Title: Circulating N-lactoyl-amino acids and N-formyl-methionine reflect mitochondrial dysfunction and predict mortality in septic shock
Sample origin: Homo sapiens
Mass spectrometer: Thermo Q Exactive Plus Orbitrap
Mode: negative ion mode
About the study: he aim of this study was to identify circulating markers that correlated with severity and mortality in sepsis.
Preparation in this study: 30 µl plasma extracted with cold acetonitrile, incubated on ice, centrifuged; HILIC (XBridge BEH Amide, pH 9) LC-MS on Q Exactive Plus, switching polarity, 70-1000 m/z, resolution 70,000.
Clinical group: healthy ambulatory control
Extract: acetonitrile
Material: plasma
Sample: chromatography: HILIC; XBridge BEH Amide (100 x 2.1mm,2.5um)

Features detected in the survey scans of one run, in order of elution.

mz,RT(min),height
262.869,6.55,6.6e4
116.983,6.55,6.4e4
132.020,6.55,6.1e4
476.966,6.55,5.4e4
158.935,6.55,5.1e4
92.043,6.55,4.8e4
88.004,6.55,4.2e4
256.236,6.55,4.1e4
94.030,6.55,3.8e4
102.020,6.55,3.1e4
236.078,6.55,3.1e4
358.841,6.57,3.3e5
380.823,6.57,2.8e5
402.805,6.57,2.4e5
342.876,6.57,2.4e5
544.736,6.57,1.5e5
433.002,6.57,1.2e5
424.880,6.57,9.3e4
157.123,6.57,8.9e4
276.847,6.57,7.4e4
142.051,6.57,6.4e4
254.866,6.57,5.5e4
418.779,6.57,4.6e4
574.933,6.57,4.3e4
92.975,6.57,2.8e4
282.948,6.59,3.4e5
454.984,6.59,6.7e4
346.902,6.59,5.3e4
240.871,6.59,5.1e4
224.906,6.59,5.0e4
448.841,6.59,4.8e4
298.922,6.59,4.4e4
446.954,6.59,4.0e4
116.929,6.61,7.6e5
94.981,6.61,7.0e5
195.051,6.61,6.8e5
194.906,6.61,6.4e5
107.046,6.61,3.6e5
165.040,6.61,2.2e5
118.051,6.61,2.1e5
322.941,6.61,1.6e5
306.910,6.61,1.1e5
195.906,6.61,9.5e4
147.041,6.61,9.5e4
117.929,6.61,9.5e4
388.913,6.61,8.4e4
143.915,6.61,6.6e4
404.944,6.61,6.5e4
272.883,6.61,5.0e4
470.916,6.61,4.5e4
82.954,6.61,3.9e4
236.953,6.61,3.7e4
510.908,6.61,2.9e4
145.062,6.63,7.3e5
130.051,6.63,4.2e4
99.020,6.65,8.1e4
209.030,6.65,7.7e4
112.040,6.65,6.3e4
347.003,6.67,5.5e5
103.040,6.67,5.4e5
101.048,6.69,3.4e5
935.193,6.69,2.7e5
636.085,6.69,1.8e5
100.040,6.69,1.6e5
643.104,6.71,8.1e5
114.056,6.71,6.8e5
215.067,6.71,6.5e5
77.298,6.71,6.4e5
86.025,6.71,6.0e5
337.021,6.71,5.0e5
157.098,6.71,4.8e5
73.023,6.71,3.6e5
203.068,6.71,2.7e5
201.088,6.71,2.6e5
973.139,6.71,1.9e5
123.545,6.71,1.6e5
221.066,6.71,1.6e5
146.025,6.71,1.4e5
189.088,6.71,1.4e5
292.100,6.73,8.3e5
989.105,6.73,7.1e5
168.006,6.73,5.8e5
82.259,6.73,5.4e5
681.050,6.73,4.8e5
369.060,6.73,4.7e5
505.040,6.73,4.5e5
169.977,6.73,3.8e5
426.998,6.73,3.0e5
166.510,6.73,2.8e5
366.986,6.73,2.4e5
72.009,6.73,1.6e5
129.067,6.73,1.3e5
83.025,6.79,7.9e5
87.009,6.79,5.1e5
205.035,6.79,3.7e5
391.009,6.79,2.4e5
348.999,6.79,1.0e5
73.030,6.81,5.1e5
224.971,6.81,2.0e5
219.014,6.81,1.4e5
141.023,6.81,6.0e4
127.001,6.81,5.2e4
116.983,6.81,4.0e4
129.019,6.83,6.9e5
156.991,6.83,6.3e5
191.012,6.83,6.1e5
191.031,6.83,2.8e5
191.107,6.83,2.2e5
248.973,6.83,1.8e5
191.006,6.83,1.6e5
372.970,6.83,1.5e5
126.017,6.83,9.8e4
957.175,6.83,8.7e4
307.079,6.83,8.3e4
145.014,6.83,7.4e4
90.010,6.83,6.8e4
192.467,6.83,6.0e4
106.059,6.83,4.9e4
130.998,6.83,4.3e4
99.009,6.83,3.9e4
719.094,6.83,3.6e4
87.009,6.85,7.6e5
85.030,6.85,4.7e5
154.999,6.85,1.0e5
158.994,6.85,5.0e4
521.057,6.85,4.2e4
149.055,6.85,3.4e4
294.993,6.87,8.5e5
92.035,6.87,7.7e5
305.063,6.87,2.8e5
389.061,6.87,1.7e5
627.138,6.87,1.4e5
217.016,6.87,9.0e4
199.170,6.87,5.9e4
401.069,6.87,5.7e4
181.045,6.87,4.5e4
235.046,6.87,3.6e4
335.036,6.87,3.6e4
103.022,6.87,3.0e4
84.009,6.87,2.8e4
166.062,6.87,2.7e4
293.997,6.89,2.0e5
272.071,6.89,1.7e5
665.085,6.89,1.7e5
337.040,6.89,1.3e5
224.073,6.89,1.2e5
250.987,6.89,1.1e5
351.022,6.89,9.5e4
280.043,6.89,9.2e4
137.036,6.89,8.3e4
385.007,6.89,5.7e4
291.136,6.89,5.3e4
118.942,6.89,5.2e4
242.985,6.89,4.5e4
148.040,6.89,3.7e4
147.030,6.91,3.9e5
194.027,6.91,1.1e5
74.025,6.91,1.1e5
703.033,6.91,8.5e4
191.003,6.91,7.8e4
191.039,6.91,7.5e4
190.983,6.91,5.3e4
111.005,6.91,4.0e4
505.093,6.91,3.7e4
215.993,6.91,3.2e4
91.030,6.93,2.6e5
190.932,6.93,2.4e5
191.110,6.93,2.0e5
209.030,6.93,1.0e5
223.082,6.93,6.0e4
158.989,6.93,5.7e4
191.060,6.93,5.0e4
244.113,6.93,3.9e4
671.102,6.93,3.2e4
353.018,6.93,3.2e4
140.961,6.93,2.7e4
99.007,6.95,7.6e5
88.988,6.95,2.3e5
100.986,6.95,2.2e5
105.047,6.95,5.5e4
293.135,6.95,3.8e4
157.994,6.95,3.2e4
74.033,6.95,2.8e4
196.976,6.96,4.4e5
439.032,6.96,9.3e4
687.067,6.96,9.1e4
649.120,6.96,7.4e4
658.068,6.96,6.6e4
171.139,6.96,4.3e4
741.080,6.96,3.0e4
129.031,6.96,2.7e4
335.047,6.98,5.0e5
357.029,6.98,2.7e5
212.075,6.98,2.6e5
433.014,6.98,2.4e5
143.916,6.98,1.3e5
343.978,6.98,5.4e4
152.047,6.98,4.0e4
473.008,6.98,3.8e4
190.990,7.00,8.1e4
